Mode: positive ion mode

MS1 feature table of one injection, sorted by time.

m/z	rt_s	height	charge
100.505	435	2.0e1	-
111.518	435	1.2e1	-
131.969	435	7.3e0	-
112.015	436	4.8e1	-
171.991	437	2.1e1	-
112.960	437	1.5e1	-
156.963	437	1.1e1	-
114.969	438	1.7e1	-
258.887	438	1.6e1	-
145.923	438	1.0e1	-
528.144	439	1.8e1	-
100.507	440	2.1e1	-
241.886	440	2.1e1	-
100.012	440	8.8e0	-
154.994	440	3.6e1	-
143.955	440	1.3e1	-
139.983	441	2.8e1	-
111.982	441	2.9e1	-
201.010	442	2.4e1	-
140.994	442	8.8e0	-
171.986	443	1.4e1	-
156.969	443	1.5e1	-
117.955	443	9.1e0	-
157.998	444	1.4e1	-
143.963	445	1.4e1	-
154.992	445	3.4e1	-
171.992	445	1.6e1	-
182.981	446	2.9e1	-
201.005	446	2.2e1	-
142.963	446	1.9e1	-
145.933	446	1.4e1	-
201.009	447	2.8e1	-
165.983	447	1.2e1	-
114.968	448	1.2e1	-
113.017	449	8.1e0	-
139.986	449	1.9e1	-
112.518	450	1.2e1	-
145.928	450	1.4e1	-
140.986	451	1.2e1	-
147.118	451	4.9e1	-
283.062	451	3.5e1	-
169.975	451	2.3e1	-
143.963	451	1.6e1	-
323.083	452	5.1e1	-
147.112	452	4.5e1	-
283.068	452	2.5e1	-
102.091	452	2.7e1	-
111.982	452	2.7e1	-
100.506	452	2.3e1	-
211.131	452	2.1e1	-
123.117	452	8.8e0	-
712.407	455	5.1e1	1
685.439	455	4.9e1	-
596.304	455	3.3e1	-
264.064	455	1.3e1	-
683.462	455	5.1e1	1
362.288	455	4.7e1	-
389.165	455	4.6e1	-
369.198	455	4.0e1	-
426.167	455	3.8e1	-
150.137	455	3.1e1	-
171.099	455	2.6e1	-
1102.544	455	2.0e1	-
883.474	455	1.6e1	-
125.093	455	1.4e1	-
292.096	455	1.4e1	-
133.101	456	4.5e1	-
135.114	456	4.1e1	-
348.274	456	4.1e1	-
167.141	456	4.0e1	-
1101.560	456	3.2e1	-
481.316	456	2.6e1	-
121.102	456	1.2e1	-
195.582	456	1.2e1	-
117.068	456	9.1e0	-
109.098	456	9.0e0	-
301.251	456	1.4e1	-
161.134	456	9.7e0	-
376.304	457	2.9e1	-
151.105	457	2.0e1	-
111.979	458	2.9e1	-
100.508	458	2.4e1	-
102.093	458	2.3e1	-
169.981	458	1.5e1	-
184.984	459	1.4e1	-
269.176	459	8.1e0	-
113.008	460	9.1e0	-
112.958	460	8.3e0	-
309.101	461	2.5e1	-
115.077	461	1.2e1	-
133.099	461	4.8e1	-
121.098	461	4.1e1	-
237.144	461	3.8e1	-
452.226	461	3.8e1	-
105.069	461	3.7e1	-
167.143	461	2.6e1	-
754.304	461	2.3e1	-
123.079	461	1.5e1	-
119.087	462	5.0e1	-
487.230	462	4.8e1	-
135.116	462	4.7e1	-
752.301	462	3.5e1	-
536.151	462	3.3e1	1
137.093	462	1.9e1	-
111.984	462	1.6e1	-
270.091	462	2.3e1	-
109.101	462	1.4e1	-
540.147	462	8.5e0	-
109.064	462	8.1e0	-
100.505	464	2.3e1	-
139.992	464	1.4e1	-
156.960	465	1.0e1	-
158.004	465	2.1e1	-
102.093	465	2.0e1	-
159.965	465	1.5e1	-
111.979	466	2.5e1	-
107.071	466	8.1e0	-
114.970	467	1.1e1	-
117.958	468	1.5e1	-
113.012	468	1.1e1	-
275.197	469	1.2e1	-
223.990	469	8.1e0	-
111.517	470	1.4e1	-
117.942	470	1.1e1	-
102.092	472	2.1e1	-
201.005	472	2.0e1	-
110.017	472	3.4e1	-
184.979	472	1.6e1	-
142.964	473	1.2e1	-
112.516	473	8.1e0	-
102.016	473	8.1e0	-
115.965	473	2.8e1	-
112.964	474	1.7e1	-
143.956	474	1.7e1	-
145.927	474	1.3e1	-
182.984	474	2.3e1	-
257.221	475	4.1e1	-
154.995	475	3.6e1	-
505.270	475	1.6e1	-
682.266	476	2.0e1	-
258.893	476	1.2e1	-
531.292	476	5.5e1	-
115.970	476	2.8e1	-
117.954	476	1.5e1	-
641.243	476	1.3e1	-
636.229	477	2.4e1	-
680.268	477	1.8e1	-
485.293	477	1.5e1	-
130.004	477	8.1e0	-
548.286	477	1.1e1	-
100.009	477	8.1e0	-
169.976	478	2.0e1	-
110.015	478	3.3e1	-
153.979	478	8.1e0	-
100.507	479	3.5e1	-
186.959	480	5.2e1	-
115.964	480	2.5e1	-
114.972	480	1.3e1	-
102.091	480	1.8e1	-
159.967	480	1.5e1	-
117.933	480	9.1e0	-
142.971	481	1.3e1	-
128.950	482	5.6e1	-
182.980	482	4.1e1	-
139.986	483	2.4e1	-
165.982	483	1.0e1	-
143.956	484	1.8e1	-
184.986	485	2.1e1	-
114.969	486	1.6e1	-
145.927	487	1.2e1	-
171.991	488	1.2e1	-
201.006	488	2.7e1	-
131.963	488	8.1e0	-
149.022	489	1.8e1	-
100.009	490	8.1e0	-
112.514	490	9.9e0	-
130.005	490	8.0e0	-
111.517	491	2.1e1	-
159.967	491	1.8e1	-
137.977	491	8.0e0	-
185.981	491	1.6e1	-
154.993	492	3.6e1	-
140.991	492	9.0e0	-
159.964	494	1.6e1	-
110.018	495	3.6e1	-
169.973	495	1.7e1	-
112.959	495	1.8e1	-
186.953	496	4.4e1	-
113.016	496	1.2e1	-
228.196	497	2.9e1	-
110.015	497	3.2e1	-
241.882	498	2.3e1	-
102.010	498	8.1e0	-
143.958	498	2.0e1	-
115.963	499	2.4e1	-
130.012	499	1.0e1	-
158.003	499	1.4e1	-
140.987	499	1.3e1	-
169.976	500	2.5e1	-
100.510	500	2.5e1	-
